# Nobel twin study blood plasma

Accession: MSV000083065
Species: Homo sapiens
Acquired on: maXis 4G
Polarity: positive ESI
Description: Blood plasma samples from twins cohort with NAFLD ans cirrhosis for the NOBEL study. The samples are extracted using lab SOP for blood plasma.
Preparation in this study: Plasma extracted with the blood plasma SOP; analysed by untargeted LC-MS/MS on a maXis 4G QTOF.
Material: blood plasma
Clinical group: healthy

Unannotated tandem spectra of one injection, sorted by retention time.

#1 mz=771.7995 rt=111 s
84.044 44
110.070 148
146.057 44
171.072 104
179.089 45
188.071 55
195.089 90
217.080 182
222.088 45
229.084 54
245.076 378
253.091 96
257.980 54
309.118 63
316.113 45
342.131 44
370.909 50
407.148 59
432.077 49
497.708 50
500.205 49
502.242 59
507.930 54
527.198 53
591.235 56
605.247 48
769.335 70
771.796 999

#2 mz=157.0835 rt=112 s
95.973 21
112.082 16
112.109 47
128.012 23
130.064 27
132.079 138
133.018 19
138.054 27
139.047 24
140.050 23
140.109 17
142.064 65
143.042 39
148.949 30
157.083 999

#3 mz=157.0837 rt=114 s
84.074 21
97.990 33
101.025 30
106.134 45
106.989 12
110.072 45
112.116 79
114.081 17
115.056 36
115.964 33
116.974 37
130.066 106
132.081 190
133.965 16
137.951 26
139.077 63
142.065 120
146.069 38
155.009 26
157.083 999

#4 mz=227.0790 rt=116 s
84.960 113
96.006 95
98.990 62
102.003 117
106.993 64
110.021 68
112.047 86
113.964 101
125.067 82
125.984 66
132.956 64
134.040 78
156.993 70
161.042 70
166.083 195
170.026 78
172.006 125
174.998 72
185.922 76
187.009 74
187.026 140
201.094 74
202.975 84
205.021 66
210.055 62
211.132 86
215.019 66
227.081 999

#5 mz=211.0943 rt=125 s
84.960 92
114.988 80
115.005 54
126.999 98
133.088 80
140.950 77
140.973 54
146.956 92
151.103 107
153.936 98
172.051 137
178.078 131
189.035 71
195.126 113
207.020 95
208.099 80
211.093 999

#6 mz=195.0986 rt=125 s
83.064 130
92.943 70
108.047 103
113.960 189
135.047 103
138.063 162
140.950 146
149.017 297
149.096 238
163.062 113
173.033 200
178.017 200
195.099 999

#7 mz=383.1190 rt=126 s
110.071 372
130.980 143
181.075 216
182.080 120
197.079 113
202.055 153
202.105 123
203.053 999
204.054 202
205.099 153
206.100 123
211.059 106
211.097 113
219.045 176
235.063 120
245.072 120
266.981 196
269.328 116
283.031 129
287.012 179
287.116 110
299.144 123
310.060 153
313.207 156
315.067 110
353.074 113
378.011 146
381.177 106

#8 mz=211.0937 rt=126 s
84.961 128
101.021 56
107.087 110
109.103 157
120.075 78
124.076 103
126.998 78
133.073 100
138.069 100
144.000 97
151.961 138
153.894 97
155.973 81
163.115 91
169.022 132
172.976 103
178.087 150
181.071 69
188.972 116
193.022 116
193.998 100
196.001 103
196.062 66
198.025 81
205.039 97
211.095 999

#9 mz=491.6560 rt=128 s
84.044 139
118.939 102
158.961 107
200.022 105
205.076 125
229.154 134
233.143 107
255.023 148
257.923 174
265.912 139
292.097 128
312.100 134
313.094 142
314.050 105
316.017 125
320.106 102
323.099 116
325.091 195
325.130 107
348.724 107
355.046 102
362.960 177
371.060 145
386.028 131
418.122 107
450.077 125
454.147 105
491.658 999

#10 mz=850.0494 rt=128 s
146.906 71
165.945 73
185.017 75
233.064 73
236.960 65
239.128 65
245.929 65
248.912 118
291.072 63
340.920 67
352.926 75
359.947 65
376.140 65
485.085 75
485.565 65
496.912 67
517.502 65
540.179 75
554.512 63
593.023 73
597.544 67
675.979 135
695.626 80
764.006 67
797.338 67
807.954 82
808.006 999
808.997 82

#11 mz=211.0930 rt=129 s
83.022 124
107.079 133
131.930 116
135.038 129
137.068 112
144.002 166
144.961 129
151.007 116
154.943 137
155.975 133
162.002 141
164.115 112
167.118 166
167.981 95
168.111 83
168.951 299
169.009 116
171.017 66
180.068 120
183.914 100
185.120 162
198.121 116
201.009 170
209.107 133
211.095 999

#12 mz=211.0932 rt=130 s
81.068 132
99.988 155
111.018 105
123.043 142
137.054 243
139.036 138
141.027 98
143.971 84
143.996 95
145.037 98
149.059 128
153.038 135
153.083 115
159.034 108
169.036 155
169.069 74
169.951 105
180.068 263
181.067 142
190.989 101
204.952 98
205.067 81
206.079 152
208.858 71
209.144 81
211.094 999

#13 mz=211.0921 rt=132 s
76.039 71
84.037 47
86.099 80
124.039 52
126.054 80
130.991 71
131.085 60
138.070 77
139.036 95
143.990 86
144.954 62
151.058 112
153.049 103
154.065 65
179.055 52
180.072 75
181.074 127
185.024 54
188.021 41
193.024 52
194.019 60
195.104 149
211.096 999

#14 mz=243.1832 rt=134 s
86.093 96
88.037 150
90.945 102
95.083 93
102.092 394
113.948 109
113.965 77
123.116 160
125.094 80
128.952 112
141.958 166
142.960 118
159.970 205
160.962 67
169.034 83
178.962 131
183.023 115
185.986 269
188.071 77
193.125 122
197.119 128
215.150 122
216.150 131
221.011 106
230.039 109
233.014 115
239.008 122
243.184 999

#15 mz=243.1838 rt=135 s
80.950 116
84.960 119
85.027 290
102.092 872
103.095 116
114.062 90
121.104 123
123.116 243
135.027 138
141.960 145
144.029 152
155.003 134
157.988 94
158.027 90
165.026 192
165.103 116
172.076 94
175.032 170
179.043 112
179.107 112
183.017 141
185.076 250
187.023 134
188.070 163
198.137 138
226.098 174
227.108 119
243.181 999

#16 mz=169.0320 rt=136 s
78.045 71
83.084 32
84.937 62
109.064 209
109.096 71
109.126 30
110.070 69
110.976 160
123.085 123
128.983 62
148.016 108
151.019 224
152.010 89
152.032 396
153.025 116
153.094 66
154.007 148
163.007 101
169.033 999

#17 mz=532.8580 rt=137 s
88.038 261
110.071 794
144.070 169
157.062 244
159.006 152
193.108 131
199.075 226
201.079 145
210.089 194
217.007 141
217.081 999
224.102 169
239.116 244
245.072 275
252.109 145
286.189 148
294.699 180
296.174 152
311.042 145
316.110 339
324.125 184
345.918 155
405.208 145
407.156 162
453.167 141
501.997 138
525.441 173
526.065 134

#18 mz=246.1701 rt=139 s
80.056 63
85.027 568
109.062 76
116.996 74
124.089 76
132.883 49
137.084 76
144.992 112
147.059 72
159.975 110
163.008 53
164.984 82
168.019 61
169.011 55
187.093 103
188.064 80
188.098 74
191.022 57
199.127 74
201.015 70
204.153 46
209.053 65
217.078 63
221.048 72
229.110 68
230.076 80
237.110 95
246.172 999

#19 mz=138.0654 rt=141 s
93.019 156
95.084 61
97.063 112
109.099 112
111.043 112
118.921 159
119.096 119
120.045 230
122.966 132
138.066 999

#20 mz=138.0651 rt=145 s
83.061 104
109.039 108
109.055 116
110.073 170
120.044 320
121.026 104
138.065 999

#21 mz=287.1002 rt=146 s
96.041 66
98.988 68
108.082 86
120.047 72
121.062 76
147.042 78
147.068 68
149.014 119
153.047 78
163.004 90
167.020 66
193.097 66
196.077 92
197.160 70
199.024 64
200.075 86
205.075 84
206.109 86
209.087 80
223.026 62
244.981 84
245.068 86
253.993 98
270.173 119
272.090 66
280.818 64
285.186 76
287.102 999

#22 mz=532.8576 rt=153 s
110.072 634
120.080 304
147.004 391
167.094 443
181.065 321
183.076 565
186.078 339
189.106 365
203.110 391
217.084 999
226.973 391
240.159 339
243.137 374
245.042 304
262.987 330
285.104 313
316.111 339
322.020 408
327.157 321
366.175 469
369.166 339
371.049 400
405.035 365
434.842 365
472.501 443
515.570 339
519.995 365
532.857 339

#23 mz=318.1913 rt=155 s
79.052 189
102.093 148
129.089 130
139.075 270
140.078 159
149.017 181
157.085 270
159.098 178
163.007 122
166.005 126
171.100 185
175.097 122
187.088 141
187.943 130
199.030 266
210.143 137
215.185 137
221.068 152
225.116 133
244.985 126
245.046 189
255.118 185
257.250 178
275.261 166
285.114 141
299.207 133
316.147 122
318.196 999

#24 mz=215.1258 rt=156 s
100.110 145
105.934 131
109.066 163
109.103 149
114.067 190
114.133 235
115.055 181
120.083 185
128.944 167
136.125 154
155.107 113
157.068 50
169.939 140
170.041 221
179.068 158
191.003 149
203.063 154
215.122 999

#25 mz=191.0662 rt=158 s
74.976 565
80.992 961
84.958 528
101.021 415
102.061 471
125.990 641
129.089 245
132.003 811
133.103 584
135.043 792
140.987 792
146.063 999
146.100 754
150.018 659
150.097 754
151.120 603
157.126 622
167.031 434
169.116 811
170.968 867
181.078 490

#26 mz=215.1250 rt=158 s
80.948 82
81.067 112
90.902 120
121.994 118
127.042 115
130.983 94
133.102 79
145.135 94
150.942 91
164.991 76
173.953 103
174.989 153
192.996 41
199.136 132
199.983 106
215.122 999

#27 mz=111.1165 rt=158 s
79.017 218
83.062 108
87.002 271
88.003 89
88.022 55
90.025 103
96.011 589
97.009 105
98.962 84
99.013 74
106.016 77
111.117 999

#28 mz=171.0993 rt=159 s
80.992 111
86.097 87
93.035 76
95.004 90
96.090 79
97.992 152
98.022 84
100.988 231
102.970 81
104.998 111
107.084 81
108.958 103
111.083 87
112.079 90
118.965 100
124.075 95
126.041 144
126.097 98
130.093 92
132.009 87
136.047 103
137.030 128
143.998 98
148.014 76
149.938 204
153.013 76
168.009 141
171.101 999

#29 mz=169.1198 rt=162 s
84.958 112
96.091 175
97.991 67
99.948 91
109.066 119
111.023 133
111.043 98
121.022 154
125.096 224
126.998 95
132.998 112
135.073 172
153.094 193
162.058 116
164.990 105
169.119 999

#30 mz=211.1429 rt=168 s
84.958 37
86.095 63
98.058 42
99.003 53
100.077 46
106.958 45
107.088 41
126.998 42
138.125 37
139.131 45
143.994 46
150.925 33
151.003 30
153.068 46
155.075 37
157.064 46
162.006 49
164.034 46
165.090 28
168.967 45
175.073 58
175.145 41
183.148 95
187.010 25
187.942 32
193.085 61
194.111 59
211.145 999

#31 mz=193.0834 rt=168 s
84.960 177
104.007 215
118.941 172
120.083 150
135.046 338
135.075 150
138.064 311
140.051 193
150.085 156
151.953 113
152.972 183
159.017 247
159.066 269
168.945 618
177.043 113
182.054 64
183.088 183
193.084 999

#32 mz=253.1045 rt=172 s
80.948 200
89.058 95
123.041 92
138.069 79
150.933 73
162.098 70
165.088 73
172.080 89
175.117 138
179.074 144
181.083 200
182.050 95
183.019 100
190.022 168
193.081 95
194.047 73
194.994 149
196.091 108
208.013 92
208.811 114
212.914 100
213.914 89
221.041 81
222.151 130
230.938 95
235.142 106
249.979 87
253.107 999

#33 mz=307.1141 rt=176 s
86.096 91
114.949 72
126.057 76
128.987 87
144.980 85
155.005 76
159.066 74
176.983 43
177.005 46
177.038 80
177.089 65
181.106 115
187.007 87
187.065 74
189.017 89
193.143 67
219.017 54
224.041 80
242.048 67
246.134 43
247.100 63
253.029 69
254.886 56
257.178 74
265.155 52
273.068 48
282.050 104
307.116 999

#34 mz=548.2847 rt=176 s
84.078 144
110.073 244
113.963 130
120.080 588
140.081 147
141.069 134
153.097 140
159.075 194
168.074 147
177.131 124
179.030 120
256.146 204
271.126 140
294.190 190
307.125 124
319.201 134
341.236 120
389.197 124
403.165 164
424.512 120
428.992 140
431.746 184
466.240 154
478.789 117
498.488 127
514.118 117
528.520 120
548.283 999

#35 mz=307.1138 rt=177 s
94.027 113
115.028 110
130.060 127
131.073 103
135.006 89
135.042 103
150.049 110
158.059 72
170.059 137
187.008 100
187.129 69
205.017 309
207.087 124
213.027 124
220.865 62
235.047 86
246.048 82
246.976 110
248.202 124
254.878 134
265.969 89
268.082 89
278.002 127
286.175 127
305.209 65
305.248 175
305.324 38
307.111 999

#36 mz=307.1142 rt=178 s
117.089 58
143.092 66
158.094 103
176.887 36
182.083 46
184.958 34
187.032 44
192.037 68
193.002 93
200.030 56
202.110 66
207.014 58
207.094 58
213.044 68
239.060 64
241.032 22
246.086 28
247.181 60
250.036 56
252.067 56
259.119 85
262.319 48
276.085 42
287.143 24
291.010 60
305.094 79
305.174 117
307.117 999

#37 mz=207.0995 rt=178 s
79.008 98
113.093 133
120.085 151
122.095 133
123.079 172
125.989 147
131.077 112
137.057 98
137.936 91
145.106 165
146.059 245
149.020 102
149.109 112
153.139 133
160.071 116
163.115 84
165.909 102
166.055 140
166.088 67
166.124 182
166.142 133
167.021 130
170.940 137
171.070 63
173.018 105
181.953 116
189.149 88
207.097 999

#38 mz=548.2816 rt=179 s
86.098 109
115.958 191
120.080 228
123.033 138
129.105 111
141.100 95
152.077 225
155.123 207
209.117 95
212.149 117
223.028 98
263.069 106
301.984 106
310.148 111
338.175 170
342.205 154
357.225 284
370.061 95
408.187 122
421.100 106
426.845 127
452.136 98
465.711 101
504.299 154
505.294 122
507.490 109
527.001 98
548.283 999

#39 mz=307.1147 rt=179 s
85.067 122
87.045 87
97.063 94
117.035 64
122.071 89
125.035 94
129.067 74
145.025 82
161.011 105
164.103 74
173.010 87
192.072 112
205.127 76
229.088 69
246.135 105
250.045 84
251.128 71
257.048 66
259.012 99
264.133 92
271.018 82
290.049 89
291.023 69
298.044 120
305.040 107
305.138 71
305.179 66
307.118 999

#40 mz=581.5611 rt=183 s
84.079 354
130.106 199
136.077 548
165.056 480
182.080 999
186.084 310
209.089 257
209.135 301
223.013 209
236.140 213
239.102 931
240.101 233
313.165 213
325.195 359
471.226 247
491.813 213
494.283 402
503.515 223
522.285 233
525.960 529
526.295 369
534.807 213
538.530 257
538.738 204
539.554 252
558.645 330
577.571 320
579.703 233

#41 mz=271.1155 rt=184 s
83.010 126
84.082 71
85.101 75
102.051 77
107.090 86
121.100 101
122.086 93
143.063 84
144.108 79
153.021 115
153.067 79
176.888 95
182.052 115
186.983 68
191.031 112
195.052 79
195.106 73
198.077 77
207.052 90
213.192 115
218.033 90
220.052 106
229.046 71
237.113 95
239.022 75
252.121 104
269.177 110
271.116 999

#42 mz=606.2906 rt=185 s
125.073 139
129.103 206
154.085 259
180.110 139
182.074 139
194.134 146
198.088 146
241.131 219
258.115 146
309.188 143
360.114 139
387.096 149
416.242 176
424.894 153
431.160 173
445.241 156
447.003 149
504.251 139
523.223 169
547.600 139
550.544 209
562.250 136
562.285 212
575.296 159
588.274 139
604.089 149
604.291 146
606.290 999

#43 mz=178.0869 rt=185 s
101.060 400
104.078 200
105.068 147
116.975 138
117.046 133
118.968 205
119.003 176
121.031 152
129.052 504
131.004 181
131.072 224
132.010 238
132.053 95
132.080 842
133.083 124
142.089 133
146.038 247
149.010 147
153.004 81
159.032 76
160.994 238
162.053 233
178.087 999

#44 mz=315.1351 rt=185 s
97.066 170
103.052 89
109.100 66
120.028 73
120.081 999
121.088 118
143.064 90
149.059 76
160.079 108
166.084 215
182.079 70
198.042 73
219.102 66
220.016 66
227.116 113
241.131 97
242.139 73
247.089 68
267.106 73
269.126 441
270.127 122
288.138 75
294.998 85
297.121 125
298.131 78
313.012 66
313.157 320
315.133 700

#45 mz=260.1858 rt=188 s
85.028 719
86.026 49
111.107 39
115.004 39
120.079 41
144.103 74
145.125 49
146.098 39
149.098 43
157.016 52
165.094 52
171.086 42
175.091 54
177.120 41
184.050 38
194.054 47
199.132 106
201.109 167
213.014 47
214.133 176
218.030 53
223.046 60
229.106 49
230.999 38
234.081 38
235.080 49
241.015 42
260.188 999

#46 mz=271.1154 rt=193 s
83.010 59
85.039 65
86.033 49
97.101 59
116.068 73
123.042 49
134.032 48
137.060 76
139.072 72
156.104 53
158.023 69
158.130 61
165.087 64
167.086 53
169.119 46
170.944 46
177.043 46
182.071 69
186.115 57
188.948 49
197.079 139
197.115 129
202.091 54
228.996 57
235.042 49
242.058 49
261.075 62
271.116 999

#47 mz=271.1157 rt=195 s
88.072 98
94.039 73
95.086 142
103.040 78
110.031 71
136.931 71
137.061 116
153.004 73
155.977 105
181.041 82
186.996 85
189.041 71
193.126 187
197.080 354
197.111 125
198.081 125
209.032 102
210.055 107
210.971 69
211.129 187
213.980 73
213.997 82
233.119 76
236.125 118
237.075 69
240.085 76
269.131 149
271.115 999

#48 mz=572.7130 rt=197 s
120.080 313
129.101 212
152.072 194
155.081 473
157.096 265
169.134 388
170.142 190
172.109 291
173.089 261
173.135 302
182.080 283
186.086 354
197.132 406
201.122 999
225.107 190
235.104 190
254.150 432
266.122 220
284.165 194
306.670 365
330.117 220
342.184 190
420.969 198
428.258 198
509.268 302
509.606 503
516.222 242
555.830 306

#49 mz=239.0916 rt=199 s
98.989 123
115.052 150
119.083 131
120.081 105
133.066 101
135.081 105
138.997 112
149.097 97
153.022 90
167.072 127
175.115 116
179.072 378
180.073 157
185.046 109
193.086 999
194.055 41
195.084 142
207.018 120
211.017 105
217.069 150
219.026 82
221.075 64
222.087 112
222.117 105
223.011 165
239.094 741

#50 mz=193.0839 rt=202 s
94.066 120
98.984 173
106.066 140
108.990 120
116.966 169
120.043 124
128.985 107
130.066 206
130.078 178
134.107 116
135.041 95
135.083 149
148.076 178
150.092 149
152.044 107
168.945 95
174.953 54
176.068 454
193.085 999

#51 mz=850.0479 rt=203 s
120.061 131
138.054 237
139.038 145
182.079 244
200.059 177
204.089 142
245.936 174
248.916 209
274.093 223
292.105 262
311.680 138
316.070 181
371.141 142
437.731 188
474.263 142
639.477 209
675.980 209
676.980 209
695.033 152
695.370 142
726.081 191
807.998 999
809.022 209
816.168 163
817.764 163
834.377 220
845.978 184
850.037 230
